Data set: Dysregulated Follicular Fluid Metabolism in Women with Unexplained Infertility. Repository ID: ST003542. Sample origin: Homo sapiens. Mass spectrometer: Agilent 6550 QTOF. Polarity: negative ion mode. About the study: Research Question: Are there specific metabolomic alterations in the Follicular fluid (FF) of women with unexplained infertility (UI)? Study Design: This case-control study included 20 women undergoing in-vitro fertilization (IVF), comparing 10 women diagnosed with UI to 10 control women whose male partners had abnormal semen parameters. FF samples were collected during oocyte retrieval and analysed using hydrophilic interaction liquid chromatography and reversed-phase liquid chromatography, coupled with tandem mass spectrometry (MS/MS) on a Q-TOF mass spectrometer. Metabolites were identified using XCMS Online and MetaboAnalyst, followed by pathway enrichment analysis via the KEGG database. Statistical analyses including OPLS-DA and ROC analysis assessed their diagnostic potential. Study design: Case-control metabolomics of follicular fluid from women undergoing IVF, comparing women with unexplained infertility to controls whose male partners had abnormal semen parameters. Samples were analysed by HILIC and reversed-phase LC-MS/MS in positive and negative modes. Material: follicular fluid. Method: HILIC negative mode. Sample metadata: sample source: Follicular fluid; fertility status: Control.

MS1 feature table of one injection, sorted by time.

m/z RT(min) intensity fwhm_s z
989.0235 6.73 4.7e2 35 -
296.0276 6.73 4.7e2 16 -
671.0074 6.73 4.0e2 17 -
397.2230 6.76 1.3e3 119 -
201.1192 6.76 1.2e3 10 -
243.1180 6.76 8.0e2 24 -
616.2793 6.76 7.5e2 51 -
308.0088 6.76 7.2e2 30 -
473.2757 6.76 6.6e2 30 -
400.9948 6.76 6.5e2 25 -
991.0405 6.76 5.2e2 41 -
146.0208 6.81 1.8e3 105 -
109.0265 6.81 1.3e3 48 -
167.8322 6.81 1.3e3 141 -
319.0813 6.81 1.0e3 20 -
130.0834 6.81 1.0e3 19 -
138.0163 6.81 9.9e2 190 -
144.0408 6.81 8.2e2 34 -
321.0687 6.81 7.1e2 24 -
473.0599 6.81 5.8e2 34 -
460.1622 6.81 5.6e2 28 -
543.2593 6.81 5.4e2 38 -
877.0291 6.81 5.1e2 24 -
979.0269 6.81 4.9e2 38 -
180.0274 6.81 4.8e2 30 -
217.1016 6.81 4.8e2 25 -
421.1474 6.81 4.4e2 17 -
152.0314 6.87 1.8e3 149 -
130.0476 6.87 1.2e3 11 -
171.8267 6.87 1.1e3 132 -
232.0585 6.87 8.5e2 157 -
154.8647 6.87 7.6e2 139 -
360.0962 6.87 6.3e2 21 -
809.0240 6.87 5.7e2 38 -
412.1073 6.87 5.3e2 28 -
666.0436 6.87 5.3e2 21 -
921.0251 6.87 5.3e2 52 -
907.0173 6.87 5.0e2 67 -
139.0107 6.87 4.6e2 32 -
220.0574 6.87 4.6e2 24 -
291.0396 6.91 7.9e2 21 -
251.0337 6.91 6.8e2 19 -
255.0458 6.91 6.3e2 22 -
227.0930 6.91 5.0e2 27 -
965.0304 6.91 4.4e2 48 -
119.0311 6.91 4.1e2 14 -
443.0912 6.95 8.0e2 41 -
475.1707 6.95 7.4e2 18 -
312.1653 6.95 7.0e2 98 -
436.0660 6.95 5.8e2 38 -
156.8618 6.95 5.6e2 36 -
381.2232 6.95 4.5e2 45 -
849.0284 6.95 4.4e2 13 -
945.0361 6.95 4.1e2 19 -
290.0561 7.01 8.5e2 40 -
335.1221 7.01 5.7e2 36 -
919.0086 7.01 5.1e2 24 -
963.0273 7.01 5.0e2 35 -
135.0260 7.01 4.8e2 27 -
789.0167 7.01 3.9e2 16 -
179.0506 7.05 1.8e3 14 -
309.1671 7.05 1.7e3 247 -
266.1451 7.05 1.3e3 227 -
250.0690 7.05 8.9e2 64 -
941.0226 7.05 5.5e2 24 -
973.0179 7.05 5.4e2 38 -
855.0322 7.05 4.7e2 33 -
793.0145 7.05 4.5e2 33 -
951.0388 7.05 4.5e2 21 -
929.0163 7.05 4.4e2 33 -
177.0357 7.09 1.3e3 73 -
879.0283 7.09 6.1e2 37 -
857.0218 7.09 5.9e2 27 -
761.0133 7.09 5.6e2 33 -
901.0171 7.09 5.1e2 27 -
101.0209 7.09 5.1e2 27 -
845.0172 7.09 4.3e2 55 -
851.0329 7.09 4.2e2 21 -
787.0124 7.09 4.2e2 33 -
116.0679 7.14 1.7e3 13 -
238.0454 7.14 1.3e3 138 -
349.0804 7.14 1.1e3 15 -
599.3052 7.14 9.2e2 13 -
227.0978 7.14 8.1e2 85 -
617.0483 7.14 8.0e2 87 -
195.0978 7.14 7.5e2 41 -
220.0602 7.14 7.0e2 19 -
457.1807 7.14 6.2e2 47 -
999.0240 7.14 4.9e2 82 -
687.0098 7.14 4.4e2 18 -
135.8910 7.21 1.9e3 253 -
597.2915 7.21 1.7e3 16 -
883.0191 7.21 5.4e2 60 -
161.0406 7.21 5.4e2 30 -
767.0234 7.21 4.4e2 29 -
203.0151 7.26 1.5e3 13 -
165.0159 7.26 1.1e3 163 -
231.9265 7.26 1.0e3 59 -
515.0483 7.26 9.6e2 42 -
187.9371 7.26 9.5e2 52 -
558.1922 7.26 6.3e2 95 -
909.0209 7.26 5.6e2 48 -
488.1585 7.26 5.6e2 32 -
634.0523 7.26 5.6e2 16 -
903.0257 7.26 4.8e2 68 -
705.0106 7.26 4.4e2 41 -
254.0394 7.31 2.0e3 209 -
710.0904 7.31 1.8e3 180 1
337.9184 7.31 7.2e2 46 -
387.0989 7.31 6.1e2 24 -
831.0105 7.31 5.3e2 27 -
953.0399 7.31 4.8e2 25 -
131.0420 7.36 1.9e3 14 -
113.0316 7.36 1.3e3 14 -
249.9698 7.36 9.3e2 132 -
116.9937 7.36 5.9e2 18 -
429.0725 7.36 5.1e2 29 -
476.2074 7.36 4.9e2 27 -
893.0289 7.36 4.5e2 48 -
969.0301 7.36 4.4e2 29 -
959.0332 7.36 4.2e2 41 -
342.0185 7.42 1.4e3 160 -
495.0527 7.42 9.0e2 41 -
137.8882 7.42 5.9e2 63 -
404.1341 7.42 5.4e2 66 -
915.0188 7.42 4.8e2 32 -
191.0138 7.42 4.6e2 25 -
109.0265 7.46 1.2e3 92 -
251.0287 7.46 8.8e2 21 -
442.0653 7.46 7.6e2 51 -
289.0600 7.46 7.2e2 30 -
733.0181 7.46 5.3e2 14 -
819.0096 7.46 4.1e2 27 -
337.1990 7.50 7.4e2 202 -
917.0248 7.50 5.9e2 49 -
869.0292 7.50 5.0e2 36 -
791.0245 7.50 4.9e2 33 -
735.0248 7.50 4.4e2 18 -
528.2171 7.50 3.9e2 21 -
126.0223 7.57 6.2e2 20 -
443.0945 7.57 5.8e2 34 -
299.9459 7.57 5.8e2 15 -
829.0205 7.57 4.4e2 26 -
245.0903 7.62 8.1e2 34 -
729.0156 7.62 5.1e2 29 -
891.0178 7.62 4.4e2 20 -
809.0041 7.62 4.1e2 23 -
320.0999 7.66 1.7e3 18 -
129.0116 7.66 9.7e2 11 -
261.0500 7.66 9.1e2 132 -
473.1723 7.66 8.0e2 140 -
601.3126 7.66 7.0e2 53 -
709.0171 7.66 5.5e2 20 -
445.0586 7.66 5.1e2 25 -
789.0202 7.66 4.8e2 20 -
350.1094 7.66 4.4e2 13 -
206.0260 7.70 1.4e3 14 -
402.1335 7.70 1.0e3 65 -
118.0264 7.70 9.6e2 80 -
173.0410 7.70 7.0e2 40 -
547.0594 7.70 6.3e2 43 -
360.1011 7.70 5.8e2 25 -
929.0296 7.70 4.6e2 20 -
208.0663 7.70 4.5e2 20 -
637.0601 7.75 6.2e2 16 -
905.0221 7.75 4.9e2 40 -
861.0232 7.75 4.7e2 46 -
516.5567 7.80 1.2e3 96 -
433.1673 7.80 9.5e2 36 -
600.5211 7.80 9.5e2 95 -
177.9013 7.80 8.9e2 64 -
326.1798 7.80 7.4e2 119 -
803.0175 7.80 4.7e2 61 -
927.0299 7.80 4.5e2 36 -
396.0933 7.80 4.2e2 32 -
340.1977 7.84 8.2e2 145 -
273.0312 7.84 7.0e2 76 -
291.0378 7.84 7.0e2 32 -
267.1387 7.84 6.7e2 47 -
299.0222 7.84 5.9e2 66 -
472.0546 7.84 5.6e2 45 -
283.0396 7.84 5.3e2 34 -
474.1681 7.84 4.8e2 30 -
827.1112 7.91 1.3e3 290 -
353.1933 7.91 1.1e3 227 -
443.0891 7.91 8.0e2 66 -
731.0152 7.91 6.6e2 127 -
305.0562 7.91 6.1e2 22 -
865.0164 7.91 4.2e2 38 -
539.1298 7.99 1.5e3 16 -
499.2334 7.99 9.6e2 103 -
361.0959 7.99 8.2e2 64 -
634.0607 7.99 6.9e2 79 -
174.0538 7.99 6.6e2 52 -
350.1160 7.99 6.5e2 30 -
318.0529 7.99 5.7e2 22 -
241.1013 7.99 5.5e2 21 -
797.0183 7.99 5.4e2 41 -
977.0403 7.99 5.2e2 24 -
587.2994 7.99 4.5e2 32 -
